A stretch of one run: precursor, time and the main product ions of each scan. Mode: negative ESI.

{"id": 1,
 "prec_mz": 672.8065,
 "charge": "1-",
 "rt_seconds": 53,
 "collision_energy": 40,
 "msms": [[61.9883, 62], [90.0029, 28], [146.9663, 97], [180.9185, 32], [201.0718, 302], [202.0788, 930], [202.9765, 39], [203.0869, 1000], [224.9976, 28], [380.6933, 31], [391.1485, 33]]}

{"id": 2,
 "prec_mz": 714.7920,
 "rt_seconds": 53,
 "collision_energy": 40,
 "msms": [[61.9885, 66], [146.9666, 75], [201.0716, 374], [202.0788, 963], [203.0513, 38], [203.0873, 1000]]}

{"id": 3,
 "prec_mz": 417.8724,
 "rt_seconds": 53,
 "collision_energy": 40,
 "msms": [[61.9885, 62], [111.0992, 27], [118.9222, 28], [120.0815, 29], [146.9657, 39], [201.0714, 331], [202.0788, 975], [202.9779, 34], [203.0872, 1000], [217.7518, 26], [219.9695, 31]]}

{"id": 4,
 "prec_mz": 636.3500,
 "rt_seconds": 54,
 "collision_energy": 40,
 "msms": [[59.0140, 79], [61.9885, 63], [66.0996, 30], [81.0761, 28], [141.0175, 39], [161.1594, 33], [201.0712, 361], [202.0557, 67], [202.0788, 1000], [203.0871, 943], [278.3409, 32], [464.8235, 28], [476.1445, 31]]}

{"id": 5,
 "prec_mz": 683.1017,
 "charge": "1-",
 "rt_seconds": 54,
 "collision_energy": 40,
 "msms": [[61.9884, 38], [68.0631, 32], [119.9814, 31], [133.0068, 29], [146.9651, 32], [201.0717, 320], [202.0788, 970], [203.0515, 48], [203.0872, 1000], [271.8879, 28], [362.4073, 35], [447.3568, 29], [516.5498, 31]]}

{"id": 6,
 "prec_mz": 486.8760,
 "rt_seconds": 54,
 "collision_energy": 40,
 "msms": [[61.9884, 198], [146.9657, 182], [201.0714, 297], [202.0788, 905], [203.0868, 1000], [483.1081, 35]]}

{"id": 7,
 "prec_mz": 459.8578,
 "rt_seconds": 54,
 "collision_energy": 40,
 "msms": [[61.9886, 116], [146.9658, 77], [164.0123, 30], [201.0713, 361], [202.0788, 965], [203.0873, 1000]]}

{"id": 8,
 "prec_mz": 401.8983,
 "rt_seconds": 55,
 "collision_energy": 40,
 "msms": [[61.9884, 289], [118.1293, 36], [146.9658, 226], [152.8115, 31], [201.0712, 399], [202.0568, 27], [202.0788, 949], [203.0872, 1000], [242.9645, 33], [263.9928, 31]]}

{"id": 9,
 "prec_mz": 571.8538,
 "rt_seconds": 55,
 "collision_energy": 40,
 "msms": [[61.9883, 150], [146.9657, 184], [148.8929, 32], [201.0709, 356], [202.0788, 1000], [203.0868, 973]]}

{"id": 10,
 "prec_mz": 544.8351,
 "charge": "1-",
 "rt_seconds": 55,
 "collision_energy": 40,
 "msms": [[61.9886, 89], [96.1187, 26], [146.9662, 93], [201.0714, 272], [202.0556, 57], [202.0788, 891], [203.0870, 1000]]}

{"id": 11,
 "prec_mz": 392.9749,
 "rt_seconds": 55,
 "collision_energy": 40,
 "msms": [[61.9885, 104], [94.9881, 30], [146.9663, 50], [201.0710, 406], [202.0788, 1000], [203.0871, 919], [204.2030, 30], [311.1682, 43], [349.3506, 28], [392.9742, 53]]}

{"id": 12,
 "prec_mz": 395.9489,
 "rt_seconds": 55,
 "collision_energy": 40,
 "msms": [[61.9886, 104], [146.9658, 42], [201.0717, 281], [202.0558, 78], [202.0788, 1000], [203.0871, 959], [219.0849, 33], [223.9434, 40], [283.0399, 33]]}

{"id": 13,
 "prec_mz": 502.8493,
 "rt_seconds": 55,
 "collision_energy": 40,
 "msms": [[61.9885, 49], [201.0712, 316], [202.0788, 1000], [203.0872, 954], [298.0396, 29], [348.4138, 33]]}

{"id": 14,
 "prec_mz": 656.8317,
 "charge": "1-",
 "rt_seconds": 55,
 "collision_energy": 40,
 "msms": [[61.9885, 92], [105.9501, 26], [146.9663, 100], [201.0717, 310], [202.0788, 1000], [203.0871, 947], [599.1884, 30]]}

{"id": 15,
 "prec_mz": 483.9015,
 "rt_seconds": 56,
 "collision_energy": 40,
 "msms": [[61.9885, 79], [94.8649, 29], [105.9829, 30], [128.0437, 30], [146.9658, 45], [201.0713, 280], [202.0788, 1000], [202.9782, 36], [203.0868, 915], [403.7625, 35]]}

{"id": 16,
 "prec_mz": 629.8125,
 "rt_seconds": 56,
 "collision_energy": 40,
 "msms": [[61.9886, 84], [129.1486, 30], [146.9659, 110], [201.0717, 271], [202.0788, 1000], [202.9777, 49], [203.0871, 951]]}

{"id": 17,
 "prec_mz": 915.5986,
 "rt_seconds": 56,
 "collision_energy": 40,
 "msms": [[51.0249, 31], [56.0304, 30], [61.9886, 88], [104.9245, 31], [146.9665, 55], [201.0327, 30], [201.0714, 335], [202.0788, 960], [203.0872, 1000], [295.2324, 33], [297.3062, 29], [590.6185, 30]]}

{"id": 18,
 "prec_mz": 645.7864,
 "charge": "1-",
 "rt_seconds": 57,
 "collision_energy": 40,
 "msms": [[61.9884, 55], [119.9470, 29], [146.9668, 62], [183.0384, 31], [201.0713, 340], [202.0788, 956], [203.0869, 1000], [399.4791, 32]]}

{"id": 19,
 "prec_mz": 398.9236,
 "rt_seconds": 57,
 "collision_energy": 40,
 "msms": [[61.9885, 98], [145.8494, 25], [146.9656, 56], [201.0721, 334], [202.0788, 980], [202.9779, 32], [203.0513, 34], [203.0872, 1000]]}

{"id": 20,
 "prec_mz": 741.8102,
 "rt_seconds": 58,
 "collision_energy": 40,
 "msms": [[61.9885, 48], [146.9661, 78], [201.0715, 320], [202.0788, 943], [203.0512, 34], [203.0872, 1000]]}

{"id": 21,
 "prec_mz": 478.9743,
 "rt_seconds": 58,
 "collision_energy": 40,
 "msms": [[61.9884, 40], [201.0715, 333], [202.0788, 983], [202.9758, 35], [203.0870, 1000], [274.7642, 28], [282.2515, 36], [392.9784, 33]]}

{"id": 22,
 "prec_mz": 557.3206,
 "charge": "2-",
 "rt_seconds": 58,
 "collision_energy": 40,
 "msms": [[61.9884, 248], [72.9607, 30], [76.8232, 29], [99.4545, 32], [146.9670, 35], [201.0712, 379], [202.0557, 31], [202.0788, 1000], [203.0872, 968], [267.7810, 34], [370.6962, 31], [386.3759, 33], [960.7615, 40]]}

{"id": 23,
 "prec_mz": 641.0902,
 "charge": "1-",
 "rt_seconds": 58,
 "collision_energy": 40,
 "msms": [[58.9965, 36], [61.9884, 64], [146.9662, 44], [178.0320, 28], [201.0720, 284], [202.0788, 1000], [203.0869, 979], [221.8981, 31], [536.3088, 28], [544.0561, 31]]}

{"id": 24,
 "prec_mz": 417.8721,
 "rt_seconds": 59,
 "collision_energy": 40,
 "msms": [[57.9495, 32], [61.9886, 83], [118.8520, 30], [146.9656, 61], [201.0712, 337], [202.0788, 888], [203.0871, 1000], [207.7802, 34], [338.0692, 36]]}

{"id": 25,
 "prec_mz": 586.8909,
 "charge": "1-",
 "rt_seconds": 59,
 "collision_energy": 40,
 "msms": [[61.9886, 86], [146.9667, 79], [201.0718, 301], [202.0788, 989], [203.0872, 1000], [219.0821, 39], [304.3454, 28], [393.4659, 36], [393.8150, 33], [393.8935, 29], [512.3481, 28]]}

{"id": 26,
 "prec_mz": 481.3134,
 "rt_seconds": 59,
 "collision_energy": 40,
 "msms": [[61.9884, 74], [132.0894, 35], [146.9663, 63], [201.0715, 342], [202.0788, 965], [202.9785, 31], [203.0869, 1000], [256.2355, 37], [284.2682, 34]]}

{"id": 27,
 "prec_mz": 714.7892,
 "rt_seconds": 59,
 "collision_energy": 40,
 "msms": [[61.9885, 82], [130.1422, 30], [146.9659, 60], [201.0715, 246], [202.0788, 965], [202.9786, 37], [203.0870, 1000], [446.7206, 24]]}

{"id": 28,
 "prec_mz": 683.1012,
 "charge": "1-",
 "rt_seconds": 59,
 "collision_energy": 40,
 "msms": [[55.9013, 24], [61.9886, 35], [201.0716, 310], [202.0788, 998], [202.1030, 53], [203.0870, 1000], [219.0797, 32], [430.7698, 29], [571.6169, 27]]}

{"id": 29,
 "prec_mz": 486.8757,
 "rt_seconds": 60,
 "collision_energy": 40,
 "msms": [[61.9885, 143], [70.8960, 25], [78.0074, 24], [146.9657, 118], [201.0715, 255], [202.0788, 892], [202.1029, 50], [202.9786, 29], [203.0870, 1000], [337.3771, 25], [351.8011, 32]]}

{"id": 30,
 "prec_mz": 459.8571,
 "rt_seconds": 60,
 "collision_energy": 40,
 "msms": [[61.9885, 92], [78.9006, 30], [146.9666, 99], [201.0719, 297], [202.0556, 35], [202.0788, 1000], [202.9760, 26], [203.0870, 987]]}

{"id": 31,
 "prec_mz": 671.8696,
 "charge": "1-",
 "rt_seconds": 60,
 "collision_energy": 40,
 "msms": [[51.9451, 26], [61.9884, 57], [79.8972, 26], [146.9664, 55], [180.9794, 34], [201.0721, 307], [202.0788, 979], [202.9784, 31], [203.0872, 1000]]}

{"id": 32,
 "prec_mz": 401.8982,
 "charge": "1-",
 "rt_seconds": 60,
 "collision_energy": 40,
 "msms": [[61.9885, 198], [145.1123, 24], [146.9659, 172], [201.0711, 344], [202.0788, 915], [203.0870, 1000], [219.0814, 27], [277.6942, 27], [326.7242, 29], [335.0012, 26]]}

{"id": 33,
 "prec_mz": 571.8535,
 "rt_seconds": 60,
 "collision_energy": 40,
 "msms": [[61.9886, 86], [87.9352, 26], [124.9130, 25], [146.9666, 106], [201.0714, 334], [202.0788, 884], [202.9777, 33], [203.0533, 33], [203.0873, 1000], [308.0686, 29], [330.0161, 23]]}

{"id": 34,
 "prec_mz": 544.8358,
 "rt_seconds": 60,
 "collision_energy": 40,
 "msms": [[58.8990, 26], [61.9886, 101], [108.8984, 21], [146.9663, 74], [201.0715, 350], [202.0788, 970], [202.9775, 41], [203.0872, 1000], [392.0880, 27], [499.1590, 28]]}

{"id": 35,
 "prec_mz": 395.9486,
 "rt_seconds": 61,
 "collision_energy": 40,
 "msms": [[61.9884, 72], [77.9710, 24], [146.9667, 49], [201.0718, 324], [202.0582, 20], [202.0788, 1000], [203.0521, 29], [203.0871, 934], [219.0822, 38], [299.8732, 29], [311.1686, 27], [355.0310, 26]]}

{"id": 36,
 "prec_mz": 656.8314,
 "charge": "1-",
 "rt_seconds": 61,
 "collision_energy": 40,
 "msms": [[51.9281, 25], [61.9886, 69], [115.9720, 29], [146.9667, 55], [201.0717, 375], [202.0788, 1000], [203.0872, 964], [224.0751, 30], [283.1761, 25], [472.1891, 24]]}

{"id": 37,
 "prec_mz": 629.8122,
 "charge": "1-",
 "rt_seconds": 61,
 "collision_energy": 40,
 "msms": [[50.9255, 27], [51.0005, 22], [61.9885, 67], [94.0840, 25], [146.9664, 97], [172.9479, 23], [201.0712, 306], [202.0788, 1000], [203.0871, 915], [312.8171, 29], [550.9052, 26], [562.3329, 26]]}

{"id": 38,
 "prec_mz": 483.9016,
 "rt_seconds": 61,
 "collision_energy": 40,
 "msms": [[61.9884, 52], [146.9659, 72], [151.8253, 25], [162.9939, 29], [201.0712, 342], [202.0788, 971], [203.0533, 36], [203.0603, 37], [203.0871, 1000], [235.8771, 29]]}

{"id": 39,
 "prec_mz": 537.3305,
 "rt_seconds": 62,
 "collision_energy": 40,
 "msms": [[61.9885, 32], [184.8608, 31], [201.0714, 336], [202.0788, 949], [203.0515, 33], [203.0872, 1000], [235.7634, 29], [389.6844, 39]]}

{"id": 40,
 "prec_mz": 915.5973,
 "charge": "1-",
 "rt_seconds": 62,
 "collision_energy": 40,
 "msms": [[61.9885, 48], [146.9661, 37], [201.0295, 38], [201.0720, 304], [202.0788, 869], [202.9776, 35], [203.0358, 31], [203.0872, 1000], [391.1597, 26]]}

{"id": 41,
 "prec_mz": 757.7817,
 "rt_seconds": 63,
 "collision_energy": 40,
 "msms": [[56.9424, 29], [61.9886, 73], [83.0597, 30], [99.9951, 31], [146.9665, 71], [159.1619, 32], [201.0713, 344], [202.0788, 1000], [202.9775, 34], [203.0522, 31], [203.0872, 957], [219.0818, 31], [231.2301, 32], [637.5247, 33]]}

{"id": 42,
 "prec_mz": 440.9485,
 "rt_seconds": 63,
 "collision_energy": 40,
 "msms": [[110.0591, 25], [166.1067, 28], [176.9286, 54], [201.0714, 298], [202.0788, 1000], [203.0867, 937]]}

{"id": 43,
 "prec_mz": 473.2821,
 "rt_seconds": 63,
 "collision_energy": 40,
 "msms": [[61.9886, 39], [146.9664, 29], [201.0718, 324], [202.0788, 938], [203.0517, 35], [203.0873, 1000], [435.8497, 29], [473.2827, 96]]}

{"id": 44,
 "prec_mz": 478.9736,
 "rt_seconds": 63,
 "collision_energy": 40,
 "msms": [[106.0037, 30], [201.0720, 299], [202.0788, 978], [203.0871, 1000], [260.7632, 30], [377.3958, 32], [423.9178, 30]]}

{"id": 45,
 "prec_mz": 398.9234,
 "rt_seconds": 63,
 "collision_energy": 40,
 "msms": [[61.9886, 131], [114.0745, 35], [146.9660, 92], [201.0718, 335], [201.8906, 37], [202.0788, 1000], [203.0871, 971], [224.2866, 31], [233.8013, 30]]}

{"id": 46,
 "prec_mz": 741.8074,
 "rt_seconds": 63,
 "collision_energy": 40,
 "msms": [[61.9887, 97], [146.9664, 68], [201.0718, 361], [202.0570, 27], [202.0788, 1000], [203.0871, 975], [307.9349, 31], [314.7269, 32], [535.3231, 31], [676.0003, 32]]}

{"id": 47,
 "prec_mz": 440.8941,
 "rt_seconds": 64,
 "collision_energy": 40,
 "msms": [[99.9022, 25], [125.1069, 31], [176.9295, 35], [201.0718, 273], [202.0788, 1000], [203.0868, 918], [358.8863, 31]]}

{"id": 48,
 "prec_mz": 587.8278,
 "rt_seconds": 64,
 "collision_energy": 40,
 "msms": [[61.9884, 73], [146.9660, 83], [201.0720, 284], [202.0788, 813], [202.1025, 42], [203.0872, 1000], [310.1579, 27]]}

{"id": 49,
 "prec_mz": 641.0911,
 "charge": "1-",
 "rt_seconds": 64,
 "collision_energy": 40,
 "msms": [[61.9884, 63], [90.0449, 33], [146.9664, 66], [201.0716, 309], [202.0788, 1000], [202.1027, 47], [203.0870, 988]]}

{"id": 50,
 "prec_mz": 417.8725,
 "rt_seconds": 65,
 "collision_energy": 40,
 "msms": [[61.9885, 86], [69.0859, 26], [87.9227, 27], [146.9660, 45], [201.0718, 321], [201.8522, 29], [202.0556, 59], [202.0788, 988], [202.9760, 41], [203.0870, 1000], [313.1572, 28], [366.8287, 32]]}

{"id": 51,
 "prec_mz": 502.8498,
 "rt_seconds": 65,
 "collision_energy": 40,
 "msms": [[61.9884, 85], [71.0911, 32], [146.9661, 47], [201.0711, 321], [202.0559, 68], [202.0788, 1000], [202.9778, 39], [203.0874, 924]]}

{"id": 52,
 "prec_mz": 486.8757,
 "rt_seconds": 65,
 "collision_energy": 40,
 "msms": [[61.9884, 180], [146.9660, 159], [201.0714, 353], [202.0788, 1000], [203.0870, 977], [266.0277, 27]]}

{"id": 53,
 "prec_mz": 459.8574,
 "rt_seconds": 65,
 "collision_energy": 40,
 "msms": [[59.9703, 30], [61.9884, 142], [119.9467, 29], [146.9664, 118], [201.0713, 322], [202.0788, 993], [203.0869, 1000], [385.0006, 30], [437.4324, 31]]}

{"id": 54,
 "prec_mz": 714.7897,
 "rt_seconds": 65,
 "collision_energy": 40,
 "msms": [[61.9885, 64], [97.0858, 28], [146.9670, 65], [201.0715, 312], [202.0566, 26], [202.0788, 854], [203.0526, 31], [203.0873, 1000], [638.6653, 33]]}

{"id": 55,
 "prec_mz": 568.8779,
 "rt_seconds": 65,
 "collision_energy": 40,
 "msms": [[61.9884, 50], [102.8839, 32], [146.9655, 46], [196.1362, 35], [201.0717, 369], [202.0788, 1000], [203.0872, 960], [467.7104, 30]]}

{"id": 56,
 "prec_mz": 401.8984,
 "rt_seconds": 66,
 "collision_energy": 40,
 "msms": [[61.9884, 331], [146.9659, 187], [147.8108, 26], [149.8600, 29], [201.0721, 337], [202.0788, 1000], [203.0874, 987], [293.7670, 31]]}

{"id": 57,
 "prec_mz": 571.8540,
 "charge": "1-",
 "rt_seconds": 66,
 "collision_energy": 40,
 "msms": [[52.9239, 29], [61.9885, 137], [146.9658, 113], [201.0716, 325], [202.0788, 959], [202.9791, 37], [203.0869, 1000]]}

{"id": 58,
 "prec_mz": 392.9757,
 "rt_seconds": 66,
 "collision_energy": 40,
 "msms": [[61.9883, 68], [79.8869, 26], [146.9658, 49], [179.8572, 30], [201.0713, 303], [202.0788, 960], [202.9789, 34], [203.0522, 34], [203.0871, 1000], [339.1739, 29], [392.9774, 63]]}

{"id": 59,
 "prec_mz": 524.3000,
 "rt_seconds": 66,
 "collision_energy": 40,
 "msms": [[53.9599, 24], [61.9883, 32], [78.9594, 34], [146.9665, 46], [152.9961, 113], [201.0724, 231], [202.0788, 921], [203.0872, 1000], [297.3671, 28], [437.2623, 40]]}

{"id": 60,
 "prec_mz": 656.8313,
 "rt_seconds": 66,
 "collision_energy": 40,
 "msms": [[61.9887, 83], [88.0204, 30], [146.9664, 74], [201.0716, 320], [202.0788, 1000], [202.9789, 29], [203.0874, 926], [249.2229, 27], [284.0393, 31], [511.0094, 32], [583.3590, 30]]}

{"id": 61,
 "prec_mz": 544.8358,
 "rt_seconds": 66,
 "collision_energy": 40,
 "msms": [[61.9886, 94], [146.9666, 62], [201.0715, 332], [202.0788, 1000], [203.0524, 38], [203.0871, 953], [424.2641, 30]]}

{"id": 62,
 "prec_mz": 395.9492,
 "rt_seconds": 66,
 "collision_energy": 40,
 "msms": [[61.9884, 88], [146.9664, 46], [168.9100, 32], [201.0716, 419], [202.0788, 1000], [203.0869, 995], [243.8447, 32]]}

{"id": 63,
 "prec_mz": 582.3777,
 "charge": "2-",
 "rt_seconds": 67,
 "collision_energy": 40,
 "msms": [[55.4632, 29], [146.9658, 53], [201.0720, 359], [202.0788, 951], [203.0870, 1000], [283.2639, 69], [283.8885, 31], [338.7653, 28], [508.3446, 46]]}

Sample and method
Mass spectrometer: Thermo Orbitrap Exploris 120
Run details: run type: pooled QC; method: QC scan range m/z 390-1050; material: Colon; chromatography: HILIC; Atlantis Premier BEH Z-HILIC Column (2.1 × 100 mm, 1.7 μm)
Title: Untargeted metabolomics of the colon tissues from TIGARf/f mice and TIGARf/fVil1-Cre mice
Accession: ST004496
